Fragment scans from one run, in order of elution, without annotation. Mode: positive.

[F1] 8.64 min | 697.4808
'99.086': 25;
'115.079': 21;
'117.058': 20;
'117.096': 100;
'133.090': 33;
'157.107': 22;
'157.125': 32;
'175.100': 17;
'175.137': 80;
'177.116': 23;
'233.179': 26;
'331.212': 23;
'389.220': 36;
'389.251': 30;
'447.261': 26;
'447.292': 38;
'505.304': 31;
'563.346': 33;
'621.384': 31;
'670.454': 33;
'670.965': 17;
'679.425': 25

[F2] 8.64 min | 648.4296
'99.086': 5;
'115.080': 5;
'117.094': 10;
'133.089': 4;
'157.129': 5;
'175.137': 7;
'186.129': 5;
'331.210': 4;
'389.254': 8;
'447.294': 4;
'505.334': 4;
'612.419': 24;
'612.919': 17;
'613.421': 7;
'635.402': 3;
'644.750': 5;
'645.081': 12;
'645.416': 9;
'645.475': 4;
'645.752': 5;
'646.088': 4;
'648.428': 100

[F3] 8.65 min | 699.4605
'99.085': 2;
'115.079': 2;
'117.059': 2;
'117.095': 7;
'157.106': 2;
'157.127': 3;
'175.136': 5;
'186.127': 3;
'233.178': 2;
'313.201': 2;
'331.212': 2;
'389.216': 3;
'389.251': 3;
'447.256': 3;
'447.295': 3;
'505.303': 2;
'563.343': 3;
'621.388': 3;
'670.460': 2;
'670.958': 2;
'679.433': 3;
'699.461': 100

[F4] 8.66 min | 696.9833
'87.049': 20;
'99.085': 25;
'108.091': 15;
'115.079': 22;
'117.059': 24;
'117.095': 100;
'133.090': 23;
'157.126': 31;
'175.137': 58;
'186.126': 19;
'233.177': 38;
'313.200': 15;
'389.217': 30;
'389.249': 38;
'447.263': 31;
'447.291': 28;
'505.298': 30;
'563.347': 22;
'621.388': 28;
'670.462': 33;
'670.954': 19;
'679.425': 25

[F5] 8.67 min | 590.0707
'115.078': 36;
'117.096': 88;
'133.090': 56;
'144.082': 30;
'157.125': 29;
'166.093': 30;
'175.136': 50;
'313.202': 56;
'331.215': 35;
'371.241': 42;
'382.225': 29;
'389.253': 100;
'393.209': 50;
'447.292': 91;
'451.252': 45;
'469.291': 32;
'505.336': 61;
'509.292': 33;
'527.337': 41;
'563.378': 38;
'567.332': 55;
'587.552': 41

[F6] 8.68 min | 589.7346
'89.065': 46;
'99.086': 32;
'115.080': 45;
'117.096': 88;
'133.091': 46;
'175.135': 64;
'177.116': 30;
'313.199': 58;
'331.213': 40;
'371.247': 32;
'389.254': 100;
'393.213': 68;
'411.248': 30;
'440.269': 28;
'447.293': 95;
'448.298': 29;
'451.249': 29;
'505.333': 74;
'509.291': 43;
'527.334': 31;
'563.378': 45;
'567.336': 44

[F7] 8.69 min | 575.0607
'87.048': 25;
'89.066': 31;
'99.084': 21;
'117.095': 63;
'133.089': 33;
'175.136': 55;
'177.114': 32;
'255.158': 21;
'313.199': 37;
'331.208': 32;
'349.186': 28;
'371.238': 46;
'389.251': 100;
'390.258': 24;
'407.228': 28;
'418.260': 25;
'429.283': 36;
'447.292': 92;
'476.299': 21;
'505.338': 63;
'523.305': 49;
'563.376': 50

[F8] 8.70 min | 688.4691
'87.050': 35;
'99.087': 33;
'108.091': 37;
'115.080': 45;
'117.059': 31;
'117.095': 93;
'157.126': 47;
'175.136': 100;
'233.176': 44;
'313.205': 26;
'331.207': 28;
'389.250': 46;
'447.256': 33;
'447.297': 38;
'505.307': 38;
'563.340': 27;
'621.375': 32;
'665.446': 33;
'679.422': 35;
'684.778': 67;
'685.116': 59;
'685.451': 58

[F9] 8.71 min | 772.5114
'99.085': 3;
'103.044': 2;
'117.095': 8;
'157.109': 2;
'157.127': 4;
'175.136': 5;
'186.128': 4;
'233.179': 5;
'313.202': 2;
'331.211': 2;
'389.255': 4;
'419.227': 3;
'447.293': 4;
'477.268': 3;
'505.338': 3;
'535.309': 3;
'593.352': 3;
'651.397': 3;
'709.435': 4;
'767.477': 4;
'768.481': 2;
'772.508': 100

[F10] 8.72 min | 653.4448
'87.049': 37;
'89.064': 40;
'99.086': 22;
'115.081': 33;
'117.095': 81;
'133.090': 100;
'157.125': 22;
'166.095': 25;
'175.138': 46;
'177.116': 27;
'233.179': 24;
'349.185': 22;
'391.230': 21;
'393.211': 19;
'447.292': 19;
'463.291': 33;
'565.364': 19;
'581.356': 19;
'595.736': 22;
'650.091': 25;
'650.422': 21;
'651.425': 20

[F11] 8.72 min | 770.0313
'87.049': 20;
'103.043': 24;
'115.080': 23;
'117.096': 100;
'157.109': 32;
'157.124': 28;
'175.136': 83;
'186.128': 23;
'205.109': 22;
'215.149': 19;
'233.177': 49;
'313.204': 21;
'361.184': 20;
'389.252': 37;
'447.292': 34;
'477.268': 27;
'505.337': 36;
'535.308': 25;
'593.356': 34;
'651.394': 28;
'709.433': 34;
'767.481': 38

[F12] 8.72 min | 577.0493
'117.095': 19;
'175.138': 10;
'177.114': 4;
'233.179': 6;
'313.201': 7;
'331.202': 8;
'349.190': 8;
'371.239': 5;
'389.250': 20;
'390.255': 6;
'407.229': 4;
'418.253': 4;
'429.283': 5;
'447.292': 15;
'448.297': 5;
'476.299': 6;
'505.332': 14;
'505.820': 5;
'523.308': 6;
'534.844': 4;
'563.377': 10;
'577.045': 100

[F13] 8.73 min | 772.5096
'87.049': 2;
'99.085': 3;
'103.043': 3;
'117.095': 9;
'157.107': 3;
'157.125': 5;
'175.136': 6;
'186.129': 4;
'233.178': 3;
'361.187': 2;
'389.254': 5;
'419.226': 3;
'447.294': 4;
'477.270': 4;
'505.336': 5;
'535.310': 3;
'563.379': 3;
'593.351': 3;
'651.391': 3;
'709.436': 5;
'767.474': 3;
'772.508': 100

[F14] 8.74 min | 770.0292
'99.087': 26;
'115.079': 37;
'117.095': 100;
'157.108': 28;
'157.124': 26;
'175.137': 77;
'186.128': 43;
'205.109': 25;
'215.149': 25;
'233.178': 47;
'361.186': 23;
'389.248': 31;
'419.228': 26;
'447.295': 33;
'477.273': 24;
'505.332': 26;
'535.311': 27;
'593.354': 27;
'651.394': 27;
'709.439': 28;
'766.519': 22;
'767.475': 29

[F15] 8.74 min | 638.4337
'89.065': 36;
'99.084': 40;
'115.078': 46;
'117.095': 100;
'133.090': 88;
'144.081': 31;
'157.127': 53;
'175.136': 99;
'177.116': 51;
'233.178': 42;
'313.201': 37;
'371.242': 34;
'389.250': 43;
'405.246': 34;
'419.261': 30;
'447.291': 43;
'505.334': 54;
'507.314': 31;
'563.378': 29;
'595.365': 35;
'609.381': 28;
'635.409': 41

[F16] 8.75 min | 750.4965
'103.043': 2;
'115.079': 3;
'117.095': 6;
'157.108': 3;
'175.136': 4;
'186.129': 2;
'233.178': 3;
'375.201': 3;
'389.253': 4;
'433.240': 3;
'447.295': 5;
'491.285': 5;
'505.337': 4;
'549.326': 3;
'607.372': 4;
'665.414': 3;
'723.449': 3;
'747.486': 7;
'747.821': 11;
'748.159': 8;
'748.483': 4;
'750.496': 100

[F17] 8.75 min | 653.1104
'87.049': 19;
'89.064': 43;
'99.085': 20;
'115.080': 29;
'117.095': 100;
'133.089': 42;
'144.080': 24;
'157.125': 34;
'175.137': 68;
'177.117': 30;
'233.177': 30;
'313.199': 20;
'389.252': 31;
'447.293': 38;
'505.338': 35;
'535.335': 17;
'563.369': 15;
'583.335': 21;
'621.414': 23;
'641.372': 21;
'650.086': 15;
'650.416': 15

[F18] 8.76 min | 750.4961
'103.044': 2;
'117.095': 7;
'157.108': 3;
'175.137': 5;
'186.129': 4;
'233.177': 3;
'313.200': 2;
'375.200': 2;
'389.255': 4;
'433.242': 3;
'447.294': 5;
'491.286': 4;
'505.333': 3;
'549.330': 2;
'607.365': 3;
'665.409': 4;
'723.454': 4;
'747.485': 10;
'747.819': 8;
'748.156': 6;
'748.489': 3;
'750.494': 100

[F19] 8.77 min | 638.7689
'87.049': 26;
'89.064': 41;
'99.086': 28;
'117.095': 100;
'133.090': 93;
'144.082': 24;
'157.125': 43;
'166.095': 25;
'175.137': 92;
'177.116': 37;
'233.176': 49;
'313.201': 24;
'331.206': 27;
'389.249': 53;
'447.296': 69;
'455.277': 24;
'481.263': 26;
'505.331': 44;
'539.305': 35;
'563.375': 32;
'621.417': 24;
'635.409': 34

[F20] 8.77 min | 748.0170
'99.085': 15;
'103.043': 19;
'115.079': 17;
'117.095': 60;
'157.125': 29;
'175.136': 44;
'233.177': 28;
'313.201': 16;
'375.202': 17;
'389.253': 25;
'433.242': 21;
'447.295': 23;
'491.286': 23;
'505.336': 16;
'549.327': 19;
'607.367': 17;
'665.410': 21;
'723.446': 22;
'744.847': 78;
'745.184': 100;
'745.514': 72;
'745.849': 26

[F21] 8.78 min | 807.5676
'87.049': 23;
'99.085': 45;
'115.079': 32;
'117.095': 100;
'133.089': 31;
'151.089': 22;
'157.126': 37;
'175.135': 73;
'186.127': 36;
'233.177': 46;
'377.215': 22;
'389.252': 33;
'435.259': 29;
'447.293': 38;
'493.299': 28;
'505.336': 31;
'551.344': 31;
'609.377': 23;
'667.425': 35;
'725.463': 28;
'783.509': 34;
'805.512': 28

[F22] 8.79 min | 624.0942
'89.065': 25;
'99.086': 36;
'115.080': 16;
'117.095': 66;
'133.090': 62;
'144.081': 19;
'157.127': 26;
'175.136': 53;
'177.116': 27;
'233.177': 22;
'313.201': 17;
'331.211': 21;
'389.252': 45;
'433.264': 15;
'447.291': 39;
'505.337': 27;
'540.009': 16;
'549.358': 19;
'563.376': 21;
'611.363': 22;
'621.416': 29;
'622.028': 100

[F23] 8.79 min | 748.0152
'99.085': 14;
'103.045': 16;
'117.095': 52;
'157.106': 16;
'157.125': 17;
'175.137': 32;
'186.126': 14;
'233.178': 30;
'389.256': 21;
'433.241': 13;
'447.293': 18;
'505.332': 14;
'607.362': 14;
'665.412': 16;
'723.459': 14;
'744.514': 28;
'744.847': 100;
'745.009': 23;
'745.181': 100;
'745.515': 67;
'745.846': 32;
'746.179': 23

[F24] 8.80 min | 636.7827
'89.064': 29;
'99.085': 33;
'115.080': 30;
'117.095': 100;
'133.091': 70;
'144.079': 32;
'157.106': 26;
'157.125': 35;
'175.137': 86;
'177.115': 27;
'233.177': 52;
'313.202': 29;
'331.209': 43;
'389.253': 79;
'426.253': 25;
'447.291': 71;
'481.267': 39;
'505.338': 63;
'539.302': 33;
'563.379': 49;
'597.345': 36;
'611.067': 31

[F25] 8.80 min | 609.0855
'87.049': 32;
'89.064': 32;
'99.085': 25;
'108.090': 27;
'115.079': 57;
'117.095': 100;
'133.091': 58;
'157.124': 25;
'175.137': 95;
'177.113': 32;
'233.178': 37;
'331.210': 33;
'389.253': 33;
'391.231': 26;
'447.294': 56;
'505.332': 34;
'535.348': 26;
'563.373': 25;
'565.360': 25;
'567.333': 26;
'606.063': 54;
'606.395': 41

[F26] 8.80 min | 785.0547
'99.086': 28;
'108.091': 18;
'115.080': 35;
'117.096': 100;
'133.088': 19;
'157.127': 54;
'175.136': 81;
'177.117': 31;
'186.127': 29;
'233.179': 49;
'291.220': 21;
'389.254': 35;
'391.232': 27;
'447.294': 47;
'449.276': 20;
'505.337': 28;
'507.316': 24;
'565.357': 29;
'623.399': 38;
'681.441': 38;
'739.482': 37;
'783.495': 24

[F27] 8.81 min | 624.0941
'89.065': 34;
'99.085': 27;
'115.078': 27;
'117.095': 91;
'133.090': 47;
'157.126': 23;
'175.137': 43;
'233.178': 30;
'313.199': 28;
'331.211': 30;
'371.242': 23;
'389.253': 67;
'437.238': 27;
'447.294': 72;
'462.281': 22;
'491.311': 31;
'495.280': 37;
'505.337': 60;
'563.374': 49;
'611.362': 36;
'621.416': 37;
'622.028': 100

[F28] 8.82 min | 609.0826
'87.049': 29;
'89.064': 35;
'99.084': 44;
'115.080': 35;
'117.096': 100;
'133.089': 55;
'157.125': 27;
'175.137': 57;
'177.116': 29;
'233.177': 29;
'313.197': 20;
'331.210': 32;
'389.252': 47;
'393.213': 45;
'447.294': 56;
'448.296': 21;
'451.252': 23;
'505.336': 38;
'509.291': 28;
'563.378': 35;
'567.335': 30;
'606.388': 20

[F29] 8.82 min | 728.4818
'87.049': 2;
'99.085': 2;
'115.079': 2;
'117.059': 5;
'117.095': 10;
'157.125': 5;
'175.136': 7;
'186.127': 2;
'215.149': 2;
'233.178': 4;
'313.201': 2;
'331.211': 3;
'389.250': 4;
'447.259': 3;
'447.294': 4;
'505.300': 4;
'505.333': 3;
'563.343': 5;
'621.385': 4;
'679.428': 4;
'699.478': 2;
'728.481': 100

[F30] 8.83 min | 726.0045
'99.086': 29;
'108.091': 20;
'115.080': 19;
'117.096': 100;
'157.105': 18;
'157.126': 31;
'175.102': 17;
'175.137': 70;
'186.128': 37;
'233.178': 43;
'331.211': 18;
'389.218': 26;
'389.255': 37;
'447.267': 31;
'447.293': 46;
'505.299': 26;
'505.333': 31;
'563.340': 36;
'563.380': 25;
'621.383': 35;
'679.419': 32;
'699.474': 23

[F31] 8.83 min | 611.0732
'87.048': 4;
'89.064': 4;
'99.085': 4;
'115.080': 4;
'117.095': 17;
'133.090': 9;
'175.136': 9;
'177.117': 5;
'233.177': 6;
'313.199': 4;
'331.212': 6;
'371.244': 6;
'389.253': 15;
'393.214': 5;
'447.295': 11;
'469.296': 4;
'498.310': 4;
'505.341': 9;
'509.293': 4;
'563.379': 8;
'567.332': 4;
'611.068': 100

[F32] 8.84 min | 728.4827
'99.085': 3;
'115.079': 2;
'117.058': 3;
'117.095': 7;
'157.125': 3;
'175.137': 6;
'186.127': 3;
'233.178': 3;
'313.201': 2;
'331.213': 2;
'389.219': 3;
'389.251': 4;
'447.260': 4;
'447.292': 5;
'505.303': 3;
'505.331': 3;
'563.341': 3;
'621.387': 4;
'679.430': 2;
'703.793': 2;
'704.132': 2;
'728.480': 100

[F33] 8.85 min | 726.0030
'99.086': 41;
'108.091': 28;
'115.080': 37;
'117.059': 33;
'117.095': 100;
'157.108': 38;
'157.125': 48;
'175.137': 95;
'186.127': 49;
'233.178': 64;
'331.211': 27;
'389.217': 33;
'389.251': 55;
'447.257': 38;
'447.291': 45;
'505.309': 39;
'505.330': 41;
'563.345': 41;
'621.382': 39;
'679.431': 45;
'699.478': 25;
'722.494': 41

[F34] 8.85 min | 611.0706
'117.095': 12;
'133.089': 7;
'144.082': 5;
'175.136': 10;
'233.177': 4;
'255.159': 4;
'313.200': 7;
'331.212': 5;
'371.237': 4;
'382.230': 5;
'389.252': 11;
'393.211': 7;
'411.246': 5;
'440.271': 7;
'447.293': 12;
'469.290': 6;
'498.308': 6;
'505.335': 13;
'509.292': 5;
'563.375': 9;
'567.337': 6;
'611.068': 100

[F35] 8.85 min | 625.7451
'89.064': 4;
'117.096': 12;
'133.090': 9;
'144.080': 7;
'175.135': 10;
'233.178': 4;
'313.200': 5;
'331.211': 6;
'389.253': 12;
'404.240': 5;
'437.239': 7;
'447.293': 11;
'491.305': 7;
'495.280': 5;
'505.335': 10;
'520.318': 6;
'553.321': 5;
'554.320': 5;
'563.376': 8;
'611.360': 8;
'621.416': 6;
'625.744': 100

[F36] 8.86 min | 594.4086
'87.051': 27;
'115.079': 33;
'117.095': 100;
'133.089': 41;
'144.081': 26;
'157.125': 28;
'175.137': 70;
'233.179': 39;
'313.202': 37;
'331.210': 31;
'349.183': 55;
'371.238': 27;
'389.249': 84;
'407.227': 41;
'447.290': 93;
'476.297': 24;
'505.333': 84;
'523.308': 30;
'534.337': 24;
'563.376': 28;
'581.348': 43;
'591.378': 27

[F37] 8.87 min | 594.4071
'89.062': 26;
'99.084': 30;
'115.079': 22;
'117.095': 77;
'133.090': 41;
'157.126': 23;
'175.137': 59;
'177.117': 24;
'233.178': 36;
'313.199': 33;
'331.208': 35;
'349.186': 39;
'371.238': 35;
'389.251': 66;
'407.225': 27;
'447.291': 100;
'476.299': 22;
'505.333': 68;
'563.370': 58;
'564.381': 23;
'581.349': 48;
'592.377': 25

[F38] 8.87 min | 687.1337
'87.049': 27;
'89.064': 30;
'99.084': 42;
'117.095': 100;
'133.090': 69;
'144.081': 25;
'157.126': 50;
'166.095': 20;
'175.136': 61;
'177.116': 29;
'233.178': 25;
'393.213': 24;
'437.237': 19;
'447.290': 32;
'463.287': 26;
'477.306': 21;
'505.331': 24;
'521.333': 21;
'563.377': 21;
'629.419': 25;
'684.110': 19;
'684.447': 26

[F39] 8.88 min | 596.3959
'87.049': 4;
'117.095': 13;
'133.089': 4;
'144.079': 4;
'175.136': 9;
'177.115': 4;
'233.179': 4;
'313.201': 7;
'331.211': 6;
'349.184': 8;
'371.240': 5;
'389.251': 13;
'390.256': 4;
'407.227': 4;
'447.293': 17;
'465.265': 5;
'476.300': 4;
'505.329': 10;
'506.333': 4;
'563.370': 8;
'581.351': 5;
'596.393': 100

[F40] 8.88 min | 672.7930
'87.048': 4;
'89.065': 6;
'99.086': 5;
'115.080': 3;
'117.095': 13;
'133.090': 9;
'144.081': 4;
'157.125': 6;
'175.137': 10;
'177.114': 5;
'233.178': 4;
'349.182': 3;
'447.286': 5;
'463.284': 4;
'615.088': 3;
'623.390': 3;
'637.411': 3;
'669.444': 19;
'669.766': 5;
'669.951': 14;
'670.457': 100;
'670.959': 67

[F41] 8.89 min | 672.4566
'87.049': 5;
'89.065': 10;
'99.085': 7;
'115.080': 6;
'117.095': 16;
'133.090': 15;
'144.081': 7;
'157.126': 5;
'175.136': 12;
'177.117': 7;
'233.177': 6;
'389.250': 6;
'477.300': 6;
'505.334': 4;
'535.346': 4;
'579.370': 5;
'593.386': 4;
'669.097': 5;
'669.447': 19;
'669.768': 5;
'669.947': 13;
'670.454': 100

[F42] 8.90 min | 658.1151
'87.049': 44;
'89.065': 70;
'99.085': 53;
'115.080': 50;
'117.095': 100;
'133.090': 81;
'157.125': 65;
'175.137': 63;
'177.115': 42;
'233.178': 48;
'349.186': 30;
'389.249': 41;
'447.286': 39;
'507.312': 32;
'535.349': 36;
'563.379': 35;
'565.355': 30;
'609.379': 31;
'637.416': 28;
'653.413': 47;
'654.754': 54;
'655.094': 59

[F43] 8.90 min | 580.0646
'87.049': 20;
'89.064': 18;
'117.094': 63;
'133.090': 40;
'157.126': 22;
'175.136': 44;
'186.126': 18;
'233.178': 25;
'305.160': 19;
'313.200': 30;
'331.212': 27;
'363.195': 23;
'389.250': 96;
'390.255': 21;
'396.243': 23;
'421.243': 33;
'447.294': 100;
'479.287': 21;
'483.306': 21;
'505.333': 57;
'537.320': 31;
'563.372': 29

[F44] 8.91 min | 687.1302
'87.048': 32;
'89.064': 40;
'99.084': 23;
'108.090': 24;
'115.079': 25;
'117.095': 84;
'133.090': 67;
'157.126': 52;
'175.137': 100;
'177.115': 45;
'233.176': 42;
'331.210': 34;
'371.238': 26;
'389.252': 67;
'447.291': 55;
'505.339': 44;
'563.377': 38;
'569.320': 23;
'621.414': 37;
'629.425': 36;
'629.761': 27;
'679.469': 24

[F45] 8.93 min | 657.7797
'89.064': 77;
'99.084': 48;
'115.080': 76;
'117.094': 97;
'133.089': 74;
'144.081': 27;
'157.125': 39;
'175.136': 100;
'177.116': 49;
'233.178': 48;
'305.156': 27;
'377.217': 29;
'389.248': 38;
'393.208': 33;
'419.260': 37;
'447.291': 53;
'477.304': 38;
'521.327': 28;
'563.375': 48;
'581.356': 33;
'623.395': 33;
'654.760': 29

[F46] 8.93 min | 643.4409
'87.050': 42;
'89.065': 47;
'99.085': 48;
'115.079': 43;
'117.095': 100;
'133.090': 78;
'157.126': 42;
'175.136': 50;
'177.117': 42;
'233.178': 40;
'333.191': 28;
'349.184': 28;
'389.251': 40;
'405.249': 31;
'419.259': 31;
'447.291': 48;
'449.274': 31;
'463.287': 32;
'505.329': 42;
'563.375': 29;
'593.387': 30;
'640.422': 50

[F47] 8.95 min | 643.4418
'87.049': 26;
'89.064': 33;
'99.086': 39;
'115.079': 38;
'117.095': 100;
'133.089': 74;
'157.126': 49;
'175.136': 67;
'177.118': 29;
'233.179': 36;
'389.248': 36;
'435.257': 25;
'447.289': 47;
'463.287': 25;
'477.307': 30;
'505.332': 27;
'563.377': 27;
'565.354': 29;
'623.396': 35;
'637.415': 29;
'640.088': 28;
'640.421': 32

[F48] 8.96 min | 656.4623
'87.049': 32;
'89.063': 36;
'115.080': 55;
'117.095': 100;
'133.090': 54;
'157.126': 40;
'175.136': 83;
'177.115': 40;
'233.179': 48;
'313.203': 48;
'371.239': 36;
'389.253': 86;
'447.294': 96;
'455.276': 37;
'484.295': 45;
'505.335': 75;
'539.306': 41;
'563.379': 62;
'597.341': 52;
'621.418': 52;
'654.086': 43;
'654.421': 37

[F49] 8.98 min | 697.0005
'99.086': 25;
'115.079': 25;
'117.096': 100;
'157.109': 23;
'157.125': 38;
'175.137': 76;
'186.128': 30;
'233.179': 47;
'313.202': 36;
'331.212': 26;
'371.244': 20;
'389.253': 89;
'390.258': 18;
'447.294': 87;
'448.295': 24;
'505.336': 74;
'506.339': 25;
'563.378': 71;
'564.384': 17;
'621.418': 51;
'622.424': 19;
'679.458': 40

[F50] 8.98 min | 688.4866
'87.049': 15;
'99.085': 22;
'108.090': 20;
'115.080': 31;
'117.095': 100;
'157.125': 29;
'175.137': 68;
'186.129': 19;
'233.177': 48;
'313.202': 22;
'331.211': 26;
'371.243': 20;
'389.253': 63;
'390.255': 18;
'445.284': 17;
'447.296': 66;
'505.337': 66;
'561.357': 16;
'563.375': 54;
'564.381': 20;
'621.420': 36;
'679.464': 32

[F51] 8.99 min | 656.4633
'99.084': 26;
'115.079': 28;
'117.095': 53;
'133.090': 41;
'144.081': 23;
'157.127': 34;
'175.137': 60;
'233.178': 34;
'313.201': 22;
'389.252': 68;
'447.296': 76;
'455.273': 22;
'481.264': 31;
'505.335': 53;
'513.318': 24;
'563.375': 43;
'597.348': 25;
'621.419': 39;
'630.417': 22;
'654.089': 67;
'654.424': 100;
'654.760': 50

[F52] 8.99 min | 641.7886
'99.085': 31;
'117.096': 100;
'133.090': 80;
'175.136': 76;
'177.116': 35;
'233.178': 43;
'331.209': 39;
'375.228': 30;
'389.253': 87;
'433.268': 45;
'437.239': 58;
'447.296': 86;
'448.299': 30;
'505.336': 90;
'549.351': 35;
'553.321': 45;
'563.376': 54;
'611.361': 54;
'621.420': 49;
'639.410': 54;
'639.750': 39;
'640.085': 31

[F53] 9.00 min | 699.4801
'87.050': 2;
'99.085': 3;
'117.095': 9;
'157.108': 2;
'157.124': 2;
'175.137': 6;
'186.127': 3;
'233.178': 4;
'313.201': 3;
'331.211': 4;
'371.242': 2;
'389.253': 9;
'447.296': 10;
'448.299': 2;
'505.338': 9;
'506.339': 2;
'563.379': 8;
'564.382': 2;
'621.418': 5;
'622.425': 2;
'679.461': 5;
'699.479': 100

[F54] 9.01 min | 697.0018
'99.085': 28;
'115.080': 28;
'117.095': 100;
'157.108': 24;
'157.125': 29;
'175.136': 66;
'186.128': 26;
'233.177': 30;
'313.202': 26;
'331.210': 31;
'371.243': 19;
'389.254': 60;
'447.293': 79;
'505.334': 67;
'563.379': 50;
'564.382': 20;
'621.419': 39;
'679.463': 35;
'693.453': 44;
'693.792': 65;
'694.126': 48;
'694.460': 25

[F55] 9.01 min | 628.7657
'89.064': 30;
'99.085': 32;
'115.078': 30;
'117.096': 100;
'133.090': 49;
'175.136': 51;
'177.116': 39;
'223.068': 34;
'233.177': 43;
'299.064': 33;
'355.070': 66;
'389.252': 54;
'393.210': 30;
'440.268': 29;
'447.293': 69;
'469.290': 28;
'505.336': 47;
'509.295': 28;
'563.376': 59;
'567.335': 33;
'621.415': 34;
'625.379': 46

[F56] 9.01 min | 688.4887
'87.049': 28;
'89.064': 20;
'99.084': 31;
'108.091': 18;
'115.080': 40;
'117.095': 100;
'133.091': 29;
'157.125': 54;
'175.137': 83;
'177.115': 27;
'233.178': 40;
'313.205': 16;
'331.212': 30;
'389.252': 59;
'447.295': 63;
'448.296': 16;
'505.337': 53;
'563.380': 50;
'564.378': 17;
'621.417': 34;
'679.462': 32;
'680.464': 17

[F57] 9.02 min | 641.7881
'115.080': 27;
'117.095': 100;
'133.090': 41;
'157.127': 25;
'175.137': 47;
'177.116': 25;
'313.202': 33;
'331.210': 31;
'389.254': 68;
'404.242': 29;
'433.264': 29;
'437.240': 53;
'447.296': 76;
'462.285': 28;
'495.281': 33;
'505.334': 63;
'563.379': 47;
'611.356': 35;
'621.417': 41;
'639.412': 81;
'639.748': 88;
'640.081': 59

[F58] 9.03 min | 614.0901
'87.049': 29;
'99.085': 23;
'115.080': 37;
'117.095': 100;
'133.090': 55;
'157.125': 30;
'175.136': 47;
'177.116': 29;
'233.176': 25;
'313.201': 31;
'349.183': 36;
'355.070': 26;
'389.248': 48;
'407.225': 28;
'447.294': 74;
'505.329': 51;
'523.307': 27;
'534.335': 23;
'563.375': 59;
'581.353': 32;
'611.397': 53;
'611.892': 36

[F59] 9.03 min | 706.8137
'87.049': 30;
'89.065': 36;
'99.084': 20;
'115.079': 26;
'117.095': 100;
'133.091': 87;
'144.080': 25;
'157.126': 51;
'166.094': 21;
'175.137': 61;
'177.115': 56;
'233.177': 22;
'391.229': 22;
'393.210': 20;
'447.285': 22;
'505.323': 19;
'521.331': 23;
'535.339': 20;
'609.379': 20;
'623.396': 20;
'670.454': 19;
'697.441': 20

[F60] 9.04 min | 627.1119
'117.095': 20;
'175.136': 14;
'223.066': 57;
'225.046': 20;
'267.001': 11;
'281.052': 14;
'285.010': 34;
'299.064': 44;
'355.072': 100;
'356.072': 24;
'357.069': 12;
'359.030': 25;
'371.103': 26;
'389.252': 16;
'393.211': 10;
'447.294': 22;
'505.336': 15;
'563.375': 11;
'621.415': 11;
'624.735': 11;
'625.072': 10;
'625.382': 12

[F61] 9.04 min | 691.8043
'87.049': 23;
'89.064': 22;
'99.085': 28;
'115.079': 42;
'117.095': 100;
'133.090': 70;
'144.082': 18;
'157.127': 43;
'175.136': 88;
'177.116': 39;
'233.178': 39;
'313.201': 22;
'389.251': 45;
'447.293': 48;
'505.333': 41;
'563.379': 41;
'621.418': 33;
'623.397': 20;
'637.414': 20;
'688.785': 21;
'689.122': 25;
'689.451': 24

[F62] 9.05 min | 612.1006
'87.049': 32;
'117.095': 100;
'133.089': 58;
'157.126': 44;
'175.136': 73;
'177.116': 32;
'233.177': 33;
'255.159': 30;
'331.212': 36;
'349.185': 49;
'355.073': 48;
'371.238': 29;
'389.252': 98;
'407.225': 46;
'418.254': 32;
'447.292': 97;
'476.301': 31;
'505.332': 71;
'523.306': 31;
'563.375': 78;
'581.352': 51;
'610.394': 37

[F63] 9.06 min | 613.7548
'89.065': 25;
'115.079': 34;
'117.095': 78;
'133.090': 37;
'157.124': 24;
'175.136': 60;
'233.178': 40;
'313.203': 39;
'331.211': 29;
'349.186': 50;
'355.070': 38;
'371.241': 28;
'389.250': 81;
'407.230': 32;
'418.256': 36;
'447.292': 100;
'476.296': 27;
'505.330': 74;
'523.311': 25;
'563.375': 61;
'581.351': 39;
'611.391': 28

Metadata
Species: Mus musculus
MS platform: impact
Study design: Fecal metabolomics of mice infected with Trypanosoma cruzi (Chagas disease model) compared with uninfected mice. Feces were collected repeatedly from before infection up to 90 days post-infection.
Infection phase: post
Health: Chagas disease (infected)
Time: day 7 post-infection
Method: LC-MS C18 positive ESI, maXis Impact
Extract: 50% methanol
Material: feces
Treatment: Trypanosoma cruzi infection (CL+Luc)
Latitude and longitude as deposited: 32.84 N, 117.26 W
